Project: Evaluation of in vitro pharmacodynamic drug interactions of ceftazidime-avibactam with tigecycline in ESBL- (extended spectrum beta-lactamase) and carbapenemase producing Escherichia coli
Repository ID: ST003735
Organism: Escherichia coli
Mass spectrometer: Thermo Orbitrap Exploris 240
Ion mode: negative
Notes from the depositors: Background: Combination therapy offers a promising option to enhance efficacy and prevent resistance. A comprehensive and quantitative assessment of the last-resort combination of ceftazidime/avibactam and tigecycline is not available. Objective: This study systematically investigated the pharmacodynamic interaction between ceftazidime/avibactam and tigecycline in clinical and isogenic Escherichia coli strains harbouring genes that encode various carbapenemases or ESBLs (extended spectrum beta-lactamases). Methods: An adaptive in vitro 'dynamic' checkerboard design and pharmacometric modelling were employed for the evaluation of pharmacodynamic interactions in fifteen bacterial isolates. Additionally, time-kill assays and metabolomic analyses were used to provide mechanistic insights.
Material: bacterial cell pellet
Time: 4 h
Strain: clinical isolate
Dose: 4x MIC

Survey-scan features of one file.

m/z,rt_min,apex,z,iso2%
261.085,7.18,9.6e4,1,-
258.933,7.18,9.5e4,-,-
217.050,7.18,8.2e4,-,-
235.954,7.18,7.4e4,-,-
251.917,7.19,1.3e5,-,-
254.937,7.20,4.5e5,1,37
202.029,7.20,1.3e5,-,-
61.018,7.21,2.1e6,-,-
252.940,7.21,3.8e5,-,-
249.920,7.21,3.5e5,-,-
244.965,7.21,1.1e5,-,-
158.989,7.21,7.9e4,-,-
217.003,7.22,1.6e6,-,-
121.089,7.22,1.2e6,-,-
195.855,7.22,6.2e5,-,-
236.971,7.22,1.0e5,-,-
199.849,7.23,1.9e5,1,-
118.070,7.23,1.3e5,-,-
277.119,7.23,7.1e4,-,-
156.991,7.24,1.0e6,-,-
235.974,7.24,4.2e5,-,-
277.062,7.24,7.5e4,-,-
240.970,7.25,2.5e5,-,-
234.976,7.25,2.3e5,-,-
242.967,7.25,1.4e5,1,-
201.026,7.27,2.2e6,1,13
121.089,7.27,1.0e6,-,-
197.852,7.27,7.4e5,1,16
142.020,7.27,1.4e5,-,-
201.848,7.27,1.2e5,-,-
173.831,7.28,6.4e5,-,-
137.105,7.28,5.0e5,-,-
247.944,7.28,2.3e5,-,-
242.927,7.28,1.9e5,-,-
367.893,7.28,1.8e5,-,-
249.941,7.28,1.5e5,-,-
163.841,7.29,4.1e5,-,-
193.816,7.29,2.5e5,-,-
365.896,7.29,1.7e5,-,-
218.007,7.29,1.1e5,-,-
299.866,7.29,9.7e4,-,-
61.018,7.30,2.2e6,1,-
201.802,7.30,3.3e5,-,-
187.861,7.30,2.2e5,-,-
189.858,7.30,1.4e5,-,-
244.924,7.30,1.3e5,-,-
154.869,7.30,1.0e5,-,-
176.837,7.30,8.8e4,-,-
132.868,7.31,9.2e5,-,-
153.869,7.31,7.4e5,-,-
155.866,7.31,5.1e5,-,-
134.865,7.31,4.4e5,-,-
134.866,7.31,2.9e5,-,-
136.863,7.31,2.2e5,-,-
157.863,7.31,7.4e4,-,-
164.836,7.32,1.1e6,-,-
136.892,7.32,3.9e5,-,-
329.153,7.32,3.5e5,1,27
229.083,7.32,2.7e5,-,-
241.031,7.32,2.4e5,-,-
190.859,7.32,2.3e5,-,-
294.179,7.32,2.0e5,-,-
192.959,7.32,1.9e5,-,-
178.823,7.32,1.8e5,-,-
135.895,7.32,1.6e5,-,-
128.892,7.32,1.6e5,-,-
171.066,7.32,1.4e5,-,-
192.856,7.32,1.3e5,-,-
243.028,7.32,8.5e4,-,-
172.800,7.32,8.4e4,-,-
167.835,7.33,2.0e6,-,-
176.826,7.33,1.7e6,-,-
174.827,7.33,1.4e6,-,-
189.862,7.33,3.8e5,-,-
175.828,7.33,3.8e5,-,-
185.928,7.33,2.4e5,-,-
261.892,7.33,1.9e5,-,-
169.834,7.33,1.8e5,-,-
256.822,7.33,1.2e5,-,-
300.749,7.33,1.1e5,-,-
263.890,7.33,1.1e5,-,-
193.854,7.33,1.0e5,-,-
297.869,7.33,1.0e5,-,-
204.088,7.33,1.0e5,-,-
121.944,7.33,8.6e4,-,-
191.857,7.33,7.9e4,-,-
172.825,7.33,7.8e4,-,-
168.867,7.33,7.2e4,-,-
130.889,7.34,2.1e6,-,-
255.822,7.34,1.5e6,-,-
257.819,7.34,1.4e6,-,-
166.835,7.34,1.3e6,1,46
166.837,7.34,7.5e5,-,-
161.842,7.34,5.5e5,-,-
159.845,7.34,4.9e5,-,-
259.816,7.34,4.4e5,-,-
194.906,7.34,3.8e5,-,-
265.038,7.34,2.3e5,-,-
191.859,7.34,1.8e5,-,-
219.845,7.34,1.8e5,-,-
169.832,7.34,1.5e5,-,-
212.996,7.34,1.4e5,-,-
214.993,7.34,1.3e5,-,-
132.900,7.34,8.5e4,-,-
258.819,7.34,8.4e4,-,-
253.827,7.34,7.6e4,-,-
171.832,7.34,7.4e4,-,-
116.929,7.34,6.9e4,-,-
167.835,7.35,1.9e6,-,-
134.895,7.35,1.3e6,-,-
159.906,7.35,1.2e6,1,9
186.925,7.35,3.0e5,-,-
207.979,7.35,1.4e5,-,-
206.975,7.35,1.2e5,-,-
211.930,7.35,7.5e4,-,-
172.826,7.35,7.5e4,-,-
181.953,7.35,7.2e4,-,-
179.956,7.36,1.6e5,-,-
174.964,7.36,1.3e5,-,-
221.843,7.36,1.1e5,-,-
299.972,7.36,8.5e4,-,-
257.115,7.39,1.1e6,1,-
136.863,7.39,1.5e5,-,-
132.887,7.41,1.1e6,1,15
144.870,7.41,2.0e5,-,-
106.041,7.41,1.5e5,-,-
172.958,7.42,5.5e5,-,-
94.925,7.43,9.0e5,-,-
131.890,7.43,3.0e5,-,-
146.867,7.43,2.0e5,-,-
211.932,7.43,7.2e4,-,-
154.934,7.44,2.3e5,-,-
259.921,7.44,1.2e5,-,-
171.834,7.45,4.1e5,-,-
258.921,7.46,7.0e5,-,-
332.916,7.46,5.6e5,1,10
314.906,7.46,3.8e5,1,-
329.923,7.46,3.1e5,-,-
311.912,7.46,2.3e5,-,-
154.948,7.46,2.2e5,-,-
336.899,7.46,2.1e5,1,-
257.925,7.46,2.0e5,-,-
313.909,7.46,2.0e5,-,-
275.935,7.46,1.5e5,-,-
440.993,7.46,7.9e4,-,-
324.945,7.46,7.6e4,-,-
288.909,7.47,2.2e5,-,-
211.932,7.47,8.0e4,-,-
404.942,7.47,7.7e4,-,-
286.912,7.48,5.2e5,-,-
232.925,7.48,4.7e5,-,-
300.968,7.48,3.5e5,-,-
209.934,7.48,2.6e5,-,-
241.001,7.48,1.2e5,-,-
287.912,7.48,8.4e4,-,-
216.965,7.48,8.3e4,-,-
92.928,7.49,1.6e6,-,-
330.919,7.49,1.3e6,1,-
94.925,7.49,1.1e6,-,-
276.978,7.49,9.2e5,-,-
276.932,7.49,6.3e5,-,-
282.007,7.49,6.1e5,-,-
252.942,7.49,5.9e5,-,-
173.831,7.49,4.2e5,-,-
278.975,7.49,4.1e5,-,-
220.971,7.49,3.0e5,-,-
275.982,7.49,2.4e5,-,-
96.922,7.49,1.6e5,-,-
319.008,7.49,1.6e5,-,-
222.991,7.49,1.6e5,-,-
174.964,7.49,1.6e5,-,-
284.004,7.49,1.4e5,-,-
277.978,7.49,1.4e5,-,-
197.057,7.49,1.2e5,-,-
175.001,7.49,1.1e5,-,-
306.077,7.49,1.1e5,-,-
434.893,7.49,9.5e4,-,-
328.959,7.49,9.0e4,-,-
356.916,7.49,8.7e4,1,-
233.924,7.49,8.5e4,-,-
433.124,7.49,8.0e4,-,-
360.935,7.49,7.8e4,-,-
210.932,7.50,1.0e6,-,-
196.995,7.50,1.8e5,-,-
166.984,7.50,1.6e5,-,-
380.906,7.50,1.3e5,-,-
236.106,7.50,1.0e5,-,-
317.953,7.50,1.0e5,-,-
328.169,7.50,9.9e4,-,-
251.981,7.50,8.7e4,-,-
166.055,7.50,8.6e4,-,-
212.929,7.50,6.9e4,-,-
312.909,7.51,8.6e5,-,-
172.958,7.51,7.6e5,-,-
215.033,7.51,3.1e5,1,37
169.060,7.51,1.6e5,-,-
222.968,7.51,1.2e5,-,-
280.938,7.51,1.2e5,-,-
243.028,7.51,1.0e5,1,-
323.949,7.51,9.7e4,-,-
236.928,7.51,9.5e4,-,-
314.958,7.52,1.1e6,-,-
180.067,7.52,1.0e6,1,-
134.895,7.52,9.2e5,-,-
222.064,7.52,8.7e5,1,30
250.982,7.52,7.6e5,-,-
316.955,7.52,6.9e5,-,-
173.831,7.52,3.9e5,-,-
260.019,7.52,3.1e5,-,-
252.979,7.52,3.1e5,-,-
173.004,7.52,2.9e5,-,-
244.046,7.52,2.4e5,-,-
315.957,7.52,2.3e5,-,-
254.939,7.52,2.2e5,-,-
241.031,7.52,2.1e5,-,-
234.931,7.52,2.0e5,-,-
199.954,7.52,1.7e5,1,-
321.951,7.52,1.5e5,-,-
431.127,7.52,1.5e5,-,-
251.945,7.52,1.4e5,-,-
203.104,7.52,1.4e5,-,-
319.954,7.52,1.3e5,-,-
247.094,7.52,1.1e5,-,-
368.038,7.52,1.0e5,-,-
253.942,7.52,1.0e5,-,-
308.938,7.52,1.0e5,-,-
308.071,7.52,8.5e4,-,-
282.030,7.52,7.1e4,-,-
185.084,7.54,5.6e5,-,-
231.072,7.54,1.6e5,-,-
300.041,7.54,1.4e5,-,-
318.952,7.54,1.1e5,-,-
262.017,7.54,1.1e5,-,-
200.951,7.54,9.9e4,-,-
199.046,7.55,2.8e5,-,-
313.960,7.55,2.8e5,-,-
185.057,7.55,1.4e5,-,-
246.043,7.55,7.9e4,-,-
198.955,7.56,1.5e6,-,-
229.083,7.56,1.0e6,1,-
133.052,7.56,8.2e5,-,-
280.010,7.56,7.0e5,1,-
268.902,7.56,1.1e5,-,-
276.057,7.56,9.6e4,-,-
173.958,7.56,8.7e4,-,-
260.918,7.56,8.5e4,-,-
292.946,7.56,7.5e4,-,-
378.019,7.56,7.1e4,-,-
273.990,7.56,7.0e4,-,-
197.958,7.57,3.9e5,-,-
70.946,7.57,1.3e5,-,-
154.061,7.57,1.0e5,-,-
302.928,7.57,9.3e4,-,-
89.025,7.58,7.6e5,-,-
96.970,7.58,8.7e4,-,-
277.932,7.59,1.1e5,-,-
250.945,7.59,1.1e5,-,-
117.020,7.60,9.8e5,-,-
145.051,7.60,1.3e5,-,-
157.908,7.62,1.8e6,-,-
60.017,7.63,1.8e6,1,-
156.044,7.63,8.5e5,-,-
183.931,7.63,9.5e4,-,-
148.864,7.63,8.7e4,-,-
224.041,7.64,3.8e5,-,-
223.044,7.64,1.2e5,-,-
130.957,7.64,7.2e4,-,-
302.018,7.65,1.0e5,-,-
136.863,7.66,1.7e5,-,-
60.017,7.67,2.3e6,-,-
156.044,7.67,1.8e6,1,34
249.126,7.67,1.0e5,-,-
176.826,7.68,6.9e5,-,-
158.847,7.68,2.6e5,-,-
217.020,7.68,1.3e5,-,-
146.046,7.68,1.0e5,-,-
121.030,7.68,9.5e4,-,-
164.836,7.69,1.0e6,-,-
255.822,7.69,8.5e5,-,-
173.831,7.69,5.0e5,-,-
259.816,7.69,3.3e5,-,-
180.088,7.69,1.8e5,-,-
164.840,7.70,2.1e6,-,-
257.819,7.70,9.7e5,-,-
186.925,7.70,3.4e5,-,-
179.956,7.70,1.9e5,1,48
219.846,7.70,1.6e5,-,-
221.843,7.70,1.0e5,-,-
261.893,7.70,9.1e4,-,-
202.029,7.70,8.3e4,-,-
123.902,7.70,8.1e4,-,-
253.827,7.70,6.9e4,-,-
159.906,7.71,1.2e6,1,9
217.003,7.71,6.8e5,1,-
156.991,7.71,2.7e5,-,-
194.906,7.71,2.3e5,-,-
206.975,7.71,1.4e5,-,-
170.837,7.71,1.2e5,-,-
189.862,7.71,1.1e5,-,-
193.816,7.71,9.0e4,-,-
60.017,7.72,2.3e6,-,-
141.017,7.72,1.0e6,1,-
158.909,7.72,5.3e5,1,-
192.959,7.72,2.1e5,-,-
168.839,7.72,8.2e4,-,-
234.976,7.72,7.9e4,-,-
240.970,7.72,7.9e4,-,-
170.838,7.72,7.6e4,-,-
164.840,7.73,2.0e6,-,-
134.895,7.73,1.0e6,-,-
153.869,7.73,2.1e5,-,-
235.974,7.73,1.4e5,-,-
276.978,7.74,3.2e5,-,-
152.937,7.74,2.6e5,-,-
119.947,7.74,9.0e4,-,-
92.928,7.75,9.0e5,-,-
312.909,7.76,5.0e5,1,43
300.968,7.76,1.7e5,-,-
278.975,7.76,1.3e5,-,-
311.912,7.76,1.2e5,-,-
174.840,7.76,9.9e4,-,-
275.982,7.76,7.3e4,-,-
330.919,7.78,7.4e5,1,41
144.870,7.78,1.6e5,-,-
146.867,7.78,1.5e5,-,-
172.843,7.78,1.0e5,-,-
117.019,7.81,1.7e6,-,-
142.973,7.83,7.7e4,-,-
70.946,7.84,1.4e5,-,-
140.976,7.84,8.8e4,-,-
128.035,7.85,2.1e6,1,1
133.052,7.85,4.6e5,1,-
131.035,7.86,3.9e5,1,-
173.082,7.86,3.2e5,1,-
121.033,7.86,1.3e5,-,-
201.113,7.86,1.1e5,-,-
215.129,7.86,1.1e5,-,-
112.999,7.86,1.0e5,-,-
99.009,7.86,9.3e4,-,-
129.020,7.86,8.1e4,-,-
73.030,7.87,5.5e5,-,-
187.098,7.87,3.6e5,-,-
145.051,7.87,3.3e5,-,-
88.004,7.87,2.3e5,-,-
159.067,7.87,2.1e5,1,-
72.943,7.87,1.2e5,-,-
130.051,7.87,7.2e4,-,-
105.019,7.88,1.4e5,-,-
102.020,7.88,1.4e5,-,-
60.017,7.89,8.8e5,-,-
112.986,7.89,3.1e5,-,-
136.863,7.89,9.5e4,-,-
135.031,7.89,7.5e4,-,-
128.035,7.90,1.9e6,-,-
164.840,7.90,7.0e5,-,-
151.026,7.90,8.7e4,-,-
119.035,7.90,7.5e4,-,-
130.889,7.91,1.8e6,-,-
94.925,7.91,6.1e5,-,-
116.035,7.91,3.9e5,1,-
198.955,7.92,7.1e5,-,-
197.958,7.92,1.9e5,-,-
254.939,7.92,1.0e5,-,-
234.931,7.92,9.3e4,-,-
199.954,7.92,8.4e4,1,-
75.009,7.93,5.5e5,-,-
258.921,7.93,4.2e5,-,-
252.942,7.93,2.9e5,-,-
98.025,7.93,1.4e5,-,-
257.925,7.93,1.2e5,-,-
275.935,7.93,8.8e4,-,-
251.945,7.93,7.2e4,-,-
60.017,7.94,1.4e6,-,-
276.932,7.94,3.3e5,-,-
185.051,7.94,7.4e4,-,-
89.024,7.95,1.2e6,-,-
332.916,7.95,2.9e5,1,9
329.923,7.95,1.7e5,-,-
336.899,7.95,1.3e5,1,-
311.912,7.95,1.2e5,-,-
278.975,7.95,1.0e5,-,-
130.889,7.96,2.1e6,-,-
128.892,7.96,1.9e6,-,-
208.935,7.96,1.2e6,-,-
134.895,7.96,1.0e6,-,-
94.925,7.96,7.9e5,-,-
312.909,7.96,5.1e5,1,48
171.834,7.96,2.9e5,-,-
276.978,7.96,2.7e5,-,-
286.912,7.96,2.7e5,-,-
250.982,7.96,2.0e5,-,-
215.033,7.96,1.1e5,-,-
288.909,7.96,1.1e5,-,-
90.019,7.96,9.4e4,-,-
252.979,7.96,9.1e4,-,-
277.978,7.96,7.2e4,-,-
275.982,7.96,7.1e4,-,-
92.928,7.97,1.1e6,-,-
167.835,7.97,7.9e5,-,-
210.932,7.97,4.9e5,-,-
